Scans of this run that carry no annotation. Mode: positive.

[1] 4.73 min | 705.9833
No.	MZ	I(rel)
1	209.1014	82
2	236.1036	119
3	271.9727	91
4	283.1190	99
5	319.1762	75
6	341.1634	135
7	344.9417	87
8	358.9305	121
9	363.4503	89
10	367.2810	80
11	390.8719	107
12	396.0155	98
13	397.1451	85
14	397.4584	101
15	426.2963	78
16	429.9282	91
17	433.9154	110
18	475.3199	89
19	518.5247	78
20	546.0814	91
21	547.3470	76
22	549.5842	121
23	575.8882	85
24	583.4733	91
25	585.3159	114
26	597.1474	89
27	610.1292	87
28	613.8808	101
29	619.9509	76
30	630.8954	78
31	637.9935	96
32	644.0090	1000
33	644.9995	107
34	646.0140	99
35	699.2994	80
36	703.0621	78

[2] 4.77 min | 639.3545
No.	MZ	I(rel)
1	135.0006	494
2	143.1104	583
3	196.8874	899
4	220.9960	658
5	229.1346	646
6	229.9306	759
7	236.8810	620
8	276.9745	1000
9	298.1755	595
10	335.0194	861
11	355.1700	861
12	357.2132	620
13	366.2520	583
14	371.8568	671
15	406.9816	633
16	418.9443	734
17	425.9184	519
18	429.9117	633
19	436.7681	835
20	438.4834	519
21	445.8991	646
22	451.0916	734
23	466.1917	607
24	475.7278	709
25	522.0113	506
26	523.4625	722
27	528.8950	949
28	553.6321	861
29	594.8250	646
30	596.9043	506
31	597.8431	848
32	602.0190	912
33	603.0220	595
34	609.5296	519
35	624.3441	595
36	627.2366	722

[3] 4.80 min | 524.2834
No.	MZ	I(rel)
1	171.1467	224
2	199.1411	262
3	200.1525	181
4	216.9613	134
5	230.1057	114
6	245.1143	260
7	302.1337	132
8	304.9144	143
9	305.9509	107
10	313.1040	112
11	326.2082	114
12	342.1971	107
13	359.0360	172
14	376.6848	134
15	377.6859	136
16	387.1546	112
17	395.4573	107
18	396.2492	141
19	403.8880	114
20	410.7240	112
21	411.2768	110
22	412.3470	141
23	419.9470	121
24	425.2076	1000
25	425.7070	195
26	426.2165	387
27	437.2382	114
28	441.0041	136
29	457.3988	141
30	475.9536	130
31	480.2486	107
32	495.1340	201
33	498.1899	121
34	502.9632	105
35	508.2357	201
36	524.2783	260

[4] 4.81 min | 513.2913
No.	MZ	I(rel)
1	120.0798	158
2	126.0525	110
3	130.0543	49
4	167.1172	80
5	171.1463	230
6	175.1256	60
7	181.0988	49
8	195.1105	111
9	196.1134	54
10	199.1428	190
11	200.1119	54
12	200.1442	50
13	217.1312	124
14	218.1367	65
15	219.1400	51
16	245.1137	1000
17	246.1159	282
18	247.1219	69
19	292.1593	93
20	311.0544	58
21	327.7004	74
22	331.2200	52
23	341.1901	49
24	342.1770	260
25	355.1599	68
26	375.2369	122
27	399.4607	51
28	405.7077	61
29	414.2166	319
30	414.7212	140
31	415.2205	124
32	416.2236	61
33	427.2687	131
34	455.2651	165
35	474.1318	57
36	486.2681	65

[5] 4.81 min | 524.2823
No.	MZ	I(rel)
1	143.0343	41
2	156.9829	51
3	171.1490	149
4	199.1449	119
5	200.1485	39
6	221.1173	41
7	245.0676	41
8	249.1722	42
9	318.6644	39
10	328.2242	44
11	333.1497	38
12	355.9580	54
13	363.6590	47
14	376.6848	42
15	380.1227	38
16	389.2172	47
17	411.4706	39
18	420.1020	42
19	420.3713	45
20	421.1265	41
21	425.2075	1000
22	425.7096	365
23	426.2117	180
24	426.7074	40
25	438.7544	41
26	440.2725	41
27	452.4241	43
28	469.0450	38
29	474.7430	38
30	475.0987	45
31	480.8332	41
32	481.2610	67
33	486.2642	50
34	508.2397	58
35	513.9848	50
36	524.2803	231

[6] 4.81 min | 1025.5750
No.	MZ	I(rel)
1	148.0739	132
2	171.1497	123
3	195.1108	208
4	212.1427	137
5	234.1688	134
6	245.1283	260
7	286.1342	130
8	296.2028	120
9	342.1743	208
10	355.1631	123
11	356.1419	245
12	425.2070	139
13	427.2754	139
14	454.2249	167
15	455.2628	347
16	469.2320	172
17	472.2981	219
18	486.2619	219
19	556.3279	127
20	561.4280	160
21	567.3284	127
22	583.3207	328
23	584.3749	153
24	654.4354	139
25	673.2690	130
26	682.3716	186
27	683.3886	144
28	684.2871	156
29	732.9021	149
30	781.4593	215
31	810.3873	160
32	810.4279	132
33	827.4222	403
34	828.4310	356
35	947.2570	123
36	1025.5657	1000

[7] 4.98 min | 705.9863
No.	MZ	I(rel)
1	279.1050	125
2	284.1682	92
3	297.9900	111
4	301.1142	101
5	352.9980	130
6	364.1147	96
7	379.4634	118
8	414.9619	92
9	419.9675	111
10	464.4961	113
11	466.9872	118
12	473.4908	92
13	494.9527	113
14	498.8033	125
15	526.2896	118
16	540.0062	123
17	550.7654	140
18	565.9405	99
19	571.9026	147
20	580.5016	137
21	582.0195	99
22	599.6207	106
23	603.0369	161
24	612.9741	123
25	616.5466	125
26	619.7777	106
27	622.0219	128
28	632.4161	106
29	637.4158	145
30	642.9952	96
31	644.0104	1000
32	644.9855	111
33	645.0239	277
34	646.0064	205
35	681.8374	94
36	703.3779	171

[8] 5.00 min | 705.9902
No.	MZ	I(rel)
1	144.9903	87
2	301.0279	109
3	327.8387	100
4	339.1265	98
5	367.2087	138
6	396.9153	114
7	398.0619	82
8	401.6834	176
9	414.7431	89
10	420.2001	160
11	455.4560	183
12	459.0258	78
13	466.9399	143
14	470.2097	89
15	478.8672	100
16	491.9377	96
17	512.8441	89
18	518.0314	120
19	563.6940	136
20	588.4935	116
21	599.9327	105
22	599.9717	87
23	612.1959	98
24	622.0190	176
25	626.0312	109
26	626.9777	102
27	643.7322	85
28	644.0099	1000
29	645.0025	290
30	646.0318	114
31	658.8725	105
32	660.3292	87
33	662.1870	80
34	668.0123	125
35	694.8597	80
36	705.9823	294

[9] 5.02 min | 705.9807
No.	MZ	I(rel)
1	197.9809	138
2	244.1308	94
3	244.2085	115
4	246.0813	105
5	346.0145	128
6	368.8733	75
7	397.9309	109
8	398.0579	117
9	415.1242	76
10	416.0167	76
11	418.4029	109
12	425.1837	76
13	450.6903	126
14	455.9743	71
15	469.8645	120
16	491.7920	75
17	521.0113	98
18	526.9107	92
19	602.0257	168
20	604.6360	101
21	605.9875	73
22	636.1854	107
23	636.9235	78
24	640.0061	88
25	641.8199	84
26	644.0076	1000
27	644.9548	88
28	645.0143	151
29	646.0114	187
30	653.1431	99
31	659.9814	88
32	668.8201	78
33	670.2517	76
34	703.3224	73
35	704.3558	75
36	705.9752	170

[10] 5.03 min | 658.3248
No.	MZ	I(rel)
1	116.0672	797
2	117.0793	689
3	144.0978	771
4	226.1530	567
5	227.1069	865
6	245.1096	689
7	281.0968	567
8	297.0255	567
9	297.1181	689
10	313.1253	648
11	334.7064	771
12	339.2254	716
13	422.9296	852
14	434.4049	986
15	445.9497	824
16	469.3943	608
17	487.2099	662
18	489.9797	595
19	491.8759	676
20	505.6181	608
21	518.3346	892
22	524.4239	865
23	535.2164	919
24	537.8116	1000
25	562.0933	919
26	563.9207	662
27	582.8871	622
28	583.0410	743
29	596.8948	703
30	597.9796	622
31	600.7958	771
32	602.0452	838
33	605.7327	797
34	616.7986	716
35	623.1514	648
36	638.2552	662

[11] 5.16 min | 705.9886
No.	MZ	I(rel)
1	186.1293	135
2	269.9711	133
3	309.9568	121
4	313.8405	115
5	338.2071	125
6	340.9172	109
7	346.9962	105
8	372.1908	96
9	390.1129	111
10	392.9482	99
11	393.9470	82
12	440.4193	123
13	459.1627	125
14	465.1696	109
15	466.2562	115
16	474.3139	99
17	474.9556	138
18	518.9927	103
19	522.8799	119
20	525.8832	82
21	531.8605	129
22	558.4846	123
23	581.6577	90
24	590.9726	107
25	622.0272	105
26	625.9763	119
27	630.1808	86
28	643.1364	84
29	644.0059	1000
30	644.1512	101
31	645.0096	318
32	645.5410	127
33	650.4754	105
34	680.2065	109
35	694.7488	107
36	699.6258	90

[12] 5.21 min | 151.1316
No.	MZ	I(rel)
1	93.0685	37
2	103.0513	54
3	104.0497	33
4	106.0692	67
5	107.0759	51
6	109.0829	52
7	116.9975	50
8	117.9833	50
9	119.0715	46
10	120.0793	55
11	121.0833	101
12	122.0934	43
13	128.0175	44
14	128.9830	49
15	134.0939	180
16	135.0214	46
17	135.1032	1000
18	136.1079	133
19	136.9221	34
20	148.1151	54
21	151.1312	260

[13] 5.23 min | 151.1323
No.	MZ	I(rel)
1	94.0638	41
2	106.0655	34
3	116.9308	32
4	120.0798	154
5	122.0538	34
6	123.1004	32
7	124.9445	35
8	134.0962	339
9	135.1037	1000
10	136.1066	178
11	137.1098	33
12	151.1297	226

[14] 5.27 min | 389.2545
No.	MZ	I(rel)
1	95.0820	488
2	149.0216	748
3	150.0299	449
4	186.0142	433
5	201.0760	472
6	211.0861	669
7	212.9784	512
8	237.0250	386
9	247.0750	512
10	248.9524	425
11	258.9677	472
12	283.0789	386
13	289.0773	425
14	297.9935	488
15	299.9032	520
16	312.0978	425
17	318.0963	394
18	329.1732	409
19	330.2465	465
20	337.9437	425
21	338.9988	394
22	345.1266	402
23	349.0117	1000
24	352.7887	425
25	355.9527	402
26	360.0099	905
27	360.4404	496
28	364.1451	394
29	369.0156	520
30	373.9591	394
31	378.0188	425
32	387.1979	433
33	389.2516	480

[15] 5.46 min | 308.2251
No.	MZ	I(rel)
1	122.0648	671
2	149.1366	685
3	163.0981	589
4	163.9915	753
5	174.8992	658
6	174.9913	850
7	200.8587	644
8	204.8839	548
9	205.1460	521
10	213.9554	671
11	227.0607	658
12	238.9008	1000
13	262.2122	726
14	263.2202	740
15	265.0593	794
16	267.0459	603
17	268.1105	521
18	272.2074	740
19	277.9691	617
20	286.1005	712
21	290.2094	617
22	292.2259	822
23	292.9272	562
24	292.9987	534
25	294.0147	699

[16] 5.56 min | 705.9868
No.	MZ	I(rel)
1	222.9352	86
2	228.1206	103
3	239.1840	101
4	245.1113	88
5	265.9868	115
6	269.1282	93
7	289.9307	101
8	314.9169	115
9	343.0335	110
10	347.0000	82
11	373.8784	79
12	376.2101	88
13	376.9710	82
14	379.0294	84
15	394.8878	88
16	450.0020	79
17	457.9015	99
18	477.9923	126
19	505.0276	84
20	521.8795	92
21	572.2313	82
22	583.9929	82
23	600.8495	101
24	602.0405	172
25	614.6802	112
26	620.9973	95
27	622.0168	200
28	634.6354	112
29	638.1045	97
30	644.0082	1000
31	644.8083	81
32	645.0153	216
33	647.3882	93
34	653.2195	81
35	667.9199	97
36	701.8441	93

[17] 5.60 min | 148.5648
No.	MZ	I(rel)
1	105.0611	64
2	106.0043	64
3	106.0672	53
4	120.0787	146
5	122.0956	40
6	124.0130	54
7	131.0253	43
8	132.0044	54
9	132.0808	52
10	133.0858	61
11	134.0082	40
12	134.0955	278
13	135.1034	1000
14	136.1084	69
15	138.0796	45

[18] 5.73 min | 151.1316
No.	MZ	I(rel)
1	101.9512	34
2	105.0734	31
3	106.0652	51
4	115.0575	33
5	120.0807	131
6	121.0855	56
7	134.0953	437
8	135.1037	1000
9	136.1075	75
10	151.1300	240

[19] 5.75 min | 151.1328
No.	MZ	I(rel)
1	105.0673	32
2	106.0652	49
3	107.0729	57
4	119.0722	36
5	120.0804	115
6	121.0844	30
7	122.0979	34
8	125.9342	34
9	132.0045	35
10	134.0962	356
11	134.1281	33
12	135.1042	1000
13	136.1066	291
14	151.1313	313

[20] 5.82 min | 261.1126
No.	MZ	I(rel)
1	98.9790	108
2	101.9472	84
3	138.0025	107
4	141.0113	87
5	147.0780	61
6	153.0089	72
7	158.9240	100
8	161.9059	87
9	168.9369	79
10	175.0283	72
11	178.9601	122
12	179.9599	65
13	193.9969	87
14	200.0924	72
15	204.9382	114
16	205.0436	119
17	225.9138	89
18	235.0592	44
19	236.0519	54
20	237.0497	94
21	238.0282	100
22	238.9379	89
23	238.9625	79
24	241.0684	79
25	249.9868	72
26	259.1196	84
27	259.1396	80
28	259.1825	63
29	261.1094	1000

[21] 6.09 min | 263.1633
No.	MZ	I(rel)
1	134.9776	117
2	137.0083	93
3	161.1293	98
4	161.9792	123
5	163.9762	100
6	193.0831	110
7	202.1018	119
8	203.1046	108
9	204.8896	98
10	207.0289	119
11	215.1741	110
12	215.9835	72
13	221.9320	91
14	224.9515	115
15	237.1260	146
16	237.9514	55
17	245.9003	127
18	255.1166	153
19	259.8974	72
20	261.1115	231
21	261.1494	70
22	263.1599	1000

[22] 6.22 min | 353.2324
No.	MZ	I(rel)
1	98.9790	116
2	112.0672	159
3	138.9909	104
4	146.1021	98
5	152.0675	102
6	179.1199	128
7	180.1094	130
8	184.0462	89
9	187.9056	112
10	193.1219	83
11	210.9793	94
12	221.9855	96
13	222.1160	102
14	227.0909	81
15	235.0989	112
16	247.9363	102
17	269.0664	102
18	271.9304	81
19	278.0822	108
20	279.0720	96
21	288.1613	94
22	290.0936	81
23	293.2068	100
24	295.9531	122
25	304.1299	89
26	308.9068	136
27	311.0688	110
28	313.2031	94
29	319.9913	106
30	323.1855	104
31	328.1020	122
32	329.0797	102
33	331.1588	144
34	336.9094	98
35	351.2021	100
36	353.2295	1000

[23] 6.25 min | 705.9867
No.	MZ	I(rel)
1	86.9203	98
2	326.2086	69
3	341.9473	94
4	401.1973	68
5	410.9666	71
6	420.1719	89
7	444.9673	125
8	446.8416	80
9	462.3630	64
10	464.8955	98
11	465.8100	75
12	472.9328	66
13	479.2162	75
14	485.9050	78
15	499.0394	119
16	508.1950	75
17	518.9969	84
18	525.9614	84
19	557.0142	71
20	563.5858	84
21	582.2249	112
22	587.8038	94
23	602.0274	62
24	610.2382	71
25	611.9305	77
26	614.5179	121
27	620.9928	82
28	631.0912	82
29	644.0070	1000
30	644.1116	62
31	645.0157	208
32	646.0053	91
33	646.0577	71
34	648.0472	80
35	662.2489	64
36	674.2669	91

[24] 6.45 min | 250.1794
No.	MZ	I(rel)
1	105.0714	125
2	108.0895	119
3	111.0372	101
4	136.9408	179
5	140.9168	82
6	141.0657	103
7	153.0901	91
8	154.9425	127
9	161.0889	108
10	163.9126	71
11	166.9381	108
12	168.9328	67
13	175.9141	82
14	177.9126	60
15	183.0082	88
16	183.9193	52
17	184.9518	101
18	188.0201	110
19	191.9758	142
20	198.9904	60
21	204.9524	97
22	208.9462	119
23	211.1151	88
24	211.1383	103
25	213.0425	123
26	227.1119	108
27	230.9247	108
28	233.1157	121
29	241.0467	80
30	245.9815	99
31	250.1782	1000

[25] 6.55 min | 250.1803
No.	MZ	I(rel)
1	119.0885	732
2	120.0482	817
3	125.0157	831
4	132.9758	676
5	134.9290	859
6	135.0886	718
7	146.9911	817
8	162.9331	746
9	166.9407	1000
10	167.0307	845
11	168.9369	648
12	171.1142	493
13	175.1073	704
14	184.9437	592
15	186.0007	761
16	192.9256	620
17	193.9969	746
18	198.0426	817
19	198.9876	817
20	201.0394	690
21	202.9628	423
22	209.1505	648
23	211.1470	746
24	216.9176	803
25	223.1107	577
26	225.1606	944
27	226.9589	620
28	227.0219	620
29	228.9758	803
30	230.1089	704
31	232.9373	817
32	237.9576	775
33	241.0375	803
34	246.0721	676
35	247.0752	972
36	248.2936	465

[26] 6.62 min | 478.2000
No.	MZ	I(rel)
1	135.0054	133
2	168.0303	182
3	180.0641	114
4	180.0935	111
5	237.1020	90
6	250.1766	1000
7	251.1861	311
8	255.1125	156
9	277.9197	95
10	292.0529	71
11	293.1252	130
12	295.8369	111
13	297.1246	121
14	298.1347	116
15	315.9919	100
16	318.1642	111
17	319.0061	121
18	326.0075	121
19	327.8859	78
20	330.1132	128
21	330.1493	130
22	339.9924	128
23	345.1567	88
24	358.1586	163
25	366.0850	123
26	368.1098	116
27	373.8596	114
28	375.0997	66
29	382.9105	116
30	388.8685	85
31	414.9220	95
32	430.9075	97
33	439.9690	130
34	460.1918	97
35	475.3164	111
36	478.1949	71

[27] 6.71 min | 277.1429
No.	MZ	I(rel)
1	95.0005	120
2	100.9888	127
3	122.9968	122
4	131.0052	127
5	134.9406	96
6	143.0106	134
7	165.8984	80
8	168.9266	125
9	174.0581	80
10	174.8994	89
11	176.0620	139
12	178.0215	160
13	186.0822	113
14	189.0586	139
15	190.0258	134
16	191.9924	127
17	193.9720	129
18	194.9389	104
19	195.0322	104
20	201.0452	391
21	212.9449	136
22	219.0538	94
23	241.0067	165
24	243.1960	111
25	245.0897	125
26	248.8961	111
27	249.0940	85
28	253.0896	127
29	253.9673	104
30	256.9063	80
31	256.9988	106
32	260.9606	80
33	261.1535	132
34	275.1165	122
35	275.2618	85
36	277.1407	1000

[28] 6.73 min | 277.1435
No.	MZ	I(rel)
1	135.0840	80
2	160.9803	61
3	164.9385	53
4	175.9959	42
5	176.0461	62
6	176.9424	58
7	177.9896	46
8	179.9625	43
9	182.9005	54
10	189.0175	43
11	189.0996	73
12	192.9726	73
13	194.9315	81
14	196.8625	47
15	201.0447	123
16	212.9437	85
17	219.0543	68
18	228.9571	65
19	230.9580	70
20	230.9972	78
21	231.1698	77
22	234.0594	66
23	236.9364	46
24	249.0346	51
25	258.9230	62
26	273.1460	85
27	275.1594	80
28	275.2386	85
29	277.1402	1000

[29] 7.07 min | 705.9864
No.	MZ	I(rel)
1	247.9992	132
2	273.1265	167
3	282.9890	114
4	283.1263	102
5	297.1288	116
6	393.9675	137
7	398.1375	102
8	414.1725	104
9	450.4333	109
10	465.1061	100
11	469.7790	109
12	470.4133	102
13	484.8574	132
14	495.1262	121
15	518.1406	125
16	536.5717	148
17	555.3296	172
18	562.1083	121
19	580.8191	118
20	581.2316	132
21	593.7055	104
22	601.2407	176
23	602.0006	104
24	605.2489	116
25	607.7044	130
26	612.2953	132
27	613.2708	107
28	616.1573	118
29	619.2141	123
30	622.0276	100
31	644.0094	1000
32	644.9987	162
33	645.2490	102
34	659.9877	109
35	695.1756	100
36	703.2271	100

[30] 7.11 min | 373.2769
No.	MZ	I(rel)
1	172.0972	271
2	185.1279	271
3	195.8865	305
4	211.9026	322
5	216.1212	262
6	229.0386	266
7	230.0668	326
8	242.9789	301
9	259.1827	309
10	304.9532	258
11	311.1006	275
12	311.9436	326
13	328.0069	262
14	328.9984	322
15	329.2496	296
16	329.9939	271
17	330.1313	292
18	332.0542	253
19	333.0087	253
20	346.0224	275
21	347.8759	279
22	348.0022	365
23	349.9987	266
24	355.2624	1000
25	356.2794	318
26	369.0956	266
27	371.2092	271
28	373.2739	395

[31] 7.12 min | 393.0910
No.	MZ	I(rel)
1	149.0226	425
2	161.0588	425
3	192.9838	440
4	202.0426	358
5	224.9966	418
6	228.0909	410
7	237.9547	433
8	248.9811	351
9	249.9461	440
10	267.0041	388
11	269.8898	381
12	269.9258	358
13	270.9764	530
14	278.9891	463
15	295.0843	343
16	308.7392	410
17	311.9542	507
18	314.8502	448
19	322.0132	358
20	329.3904	470
21	336.8877	410
22	346.7931	597
23	348.0059	396
24	349.0016	448
25	350.0061	463
26	351.0123	433
27	355.2494	478
28	360.0149	1000
29	361.0571	418
30	369.9870	425

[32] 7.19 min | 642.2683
No.	MZ	I(rel)
1	124.0807	296
2	166.0702	257
3	180.0961	243
4	232.0786	234
5	253.0946	381
6	276.1310	230
7	283.1095	234
8	296.1073	257
9	301.1456	265
10	329.1664	252
11	371.4354	345
12	377.0680	296
13	386.1926	234
14	395.9172	257
15	447.1699	221
16	456.0258	221
17	462.1977	341
18	463.2052	513
19	485.0983	288
20	492.2075	265
21	493.2855	345
22	494.2311	332
23	507.2063	257
24	521.1891	226
25	522.2223	221
26	534.0574	310
27	537.0880	261
28	538.2535	239
29	577.3563	248
30	581.2309	1000
31	585.5789	243
32	593.2011	345
33	614.2805	234
34	624.7679	252
35	624.8176	270
36	636.5878	265

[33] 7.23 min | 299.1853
No.	MZ	I(rel)
1	101.9513	95
2	105.0653	80
3	110.9932	84
4	137.1296	84
5	154.0595	81
6	164.1472	91
7	168.0793	70
8	173.0959	60
9	176.9346	68
10	176.9611	85
11	200.9041	68
12	208.9492	47
13	213.0775	74
14	230.0755	54
15	230.1846	81
16	236.0490	63
17	236.9243	73
18	237.0284	64
19	237.9455	77
20	240.2442	91
21	241.0871	68
22	243.1154	58
23	253.2543	36
24	257.2444	63
25	257.9730	41
26	258.2511	54
27	261.2148	54
28	272.9949	50
29	273.0541	77
30	281.1907	71
31	288.1344	81
32	296.9092	78
33	297.1665	91
34	299.1824	1000

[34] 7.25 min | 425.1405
No.	MZ	I(rel)
1	128.9221	94
2	143.0082	94
3	148.9277	113
4	153.0778	102
5	242.8919	69
6	249.9900	94
7	254.9292	96
8	267.9641	98
9	276.9615	113
10	278.9225	117
11	295.1849	102
12	303.0099	100
13	322.8707	73
14	323.2248	88
15	331.2163	134
16	335.0089	115
17	344.8053	77
18	349.0311	115
19	359.2364	88
20	361.0039	134
21	361.2989	81
22	364.8711	136
23	374.0749	83
24	377.2186	90
25	378.2203	117
26	381.9606	86
27	383.2608	92
28	385.2270	83
29	386.2120	94
30	387.1708	121
31	400.4840	106
32	410.6600	69
33	418.1183	125
34	422.8563	71
35	423.2370	104
36	425.1371	1000

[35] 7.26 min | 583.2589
No.	MZ	I(rel)
1	144.0812	41
2	227.1209	40
3	245.1053	39
4	251.1173	69
5	259.0989	43
6	273.1165	41
7	278.1296	76
8	280.1476	83
9	297.1115	40
10	297.1363	60
11	301.1179	47
12	304.1165	134
13	319.1252	65
14	334.1534	43
15	342.1547	69
16	344.1405	42
17	356.1709	53
18	358.1868	66
19	374.1436	49
20	375.1521	53
21	402.1833	84
22	403.1814	60
23	409.1561	61
24	412.1819	40
25	474.1699	40
26	477.1776	41
27	493.2013	41
28	495.2055	55
29	508.2201	39
30	523.2393	60
31	525.2450	40
32	536.9263	42
33	550.2186	47
34	568.2387	57
35	569.2342	51
36	583.2547	1000

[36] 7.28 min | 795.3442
No.	MZ	I(rel)
1	171.0622	174
2	172.0719	127
3	172.1337	85
4	209.0154	97
5	283.0995	103
6	361.2802	85
7	375.8440	115
8	394.9951	115
9	407.2474	75
10	409.1601	1000
11	410.0844	127
12	410.1672	475
13	412.2225	87
14	420.7067	93
15	442.9086	107
16	497.0632	81
17	499.1641	83
18	500.8151	103
19	516.8638	83
20	528.0587	85
21	536.8713	87
22	548.8950	91
23	550.5375	121
24	643.1879	91
25	644.0081	77
26	653.1848	113
27	657.9849	91
28	664.7664	101
29	669.5316	85
30	672.1088	77
31	689.2482	117
32	698.2064	77
33	705.9634	99
34	710.9215	87
35	723.4998	101
36	781.0550	95

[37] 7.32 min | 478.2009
No.	MZ	I(rel)
1	179.0561	63
2	184.0950	58
3	238.1034	60
4	241.1335	62
5	254.1008	61
6	270.1290	77
7	292.0020	71
8	297.1221	483
9	298.1259	165
10	299.1373	62
11	302.1342	73
12	307.0002	68
13	310.1852	60
14	331.1456	72
15	331.1845	61
16	341.1458	60
17	344.1408	98
18	344.1697	70
19	345.0052	62
20	359.1585	94
21	372.1685	102
22	375.1577	61
23	376.1714	73
24	377.3697	69
25	378.1848	77
26	386.1506	80
27	390.1736	102
28	405.1898	112
29	412.4813	75
30	415.4128	60
31	428.1566	60
32	450.2010	197
33	451.2039	98
34	460.1872	178
35	475.3204	102
36	478.1972	1000

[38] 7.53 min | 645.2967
No.	MZ	I(rel)
1	152.0700	52
2	167.9968	65
3	211.1327	55
4	304.1197	75
5	329.1593	61
6	343.1281	117
7	344.1755	216
8	346.7855	52
9	386.1874	193
10	387.1880	86
11	403.1960	59
12	408.0270	54
13	415.1694	81
14	416.1944	326
15	417.2014	94
16	418.1939	62
17	419.2118	63
18	420.1722	53
19	432.1985	53
20	447.2116	65
21	448.2177	90
22	494.2248	147
23	495.2369	83
24	521.2161	125
25	522.2247	96
26	529.9584	58
27	543.4904	51
28	566.1451	57
29	566.2119	117
30	581.2368	1000
31	582.2383	218
32	583.2416	113
33	595.2825	58
34	613.2610	217
35	614.2696	195
36	616.2695	78

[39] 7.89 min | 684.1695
No.	MZ	I(rel)
1	246.0848	50
2	331.0215	57
3	339.1857	48
4	354.8445	46
5	381.4516	48
6	498.1461	89
7	499.1458	55
8	500.1474	51
9	519.1378	56
10	520.1540	47
11	521.1378	287
12	522.1453	136
13	536.1517	52
14	539.1471	66
15	540.1670	65
16	578.1267	49
17	579.1376	52
18	593.0560	59
19	593.1570	50
20	593.1647	51
21	594.1657	86
22	609.5554	46
23	612.1771	60
24	616.1729	45
25	617.1728	53
26	622.0253	51
27	626.1555	68
28	638.1554	159
29	639.1594	145
30	644.0142	68
31	645.1405	49
32	654.1664	83
33	656.1671	1000
34	656.3525	45
35	657.1685	407
36	658.1752	90

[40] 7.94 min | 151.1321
No.	MZ	I(rel)
1	119.0697	32
2	120.0802	115
3	121.0883	45
4	134.0961	441
5	135.1044	1000
6	136.1072	239
7	151.1305	206

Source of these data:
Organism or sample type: Actinomyces naeslundii
Instrument: maXis
Preparation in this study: Biofilm cultures extracted with ethyl acetate, then acetonitrile/methanol; UHPLC Kinetex C18 column, Bruker maXis qTOF, ESI positive mode, m/z 100-2000, data-dependent MS/MS.
Time: 5 h
Medium: SHI medium
Material: bacterial culture extract
Title: Actinomyces naeslundi oral isolate
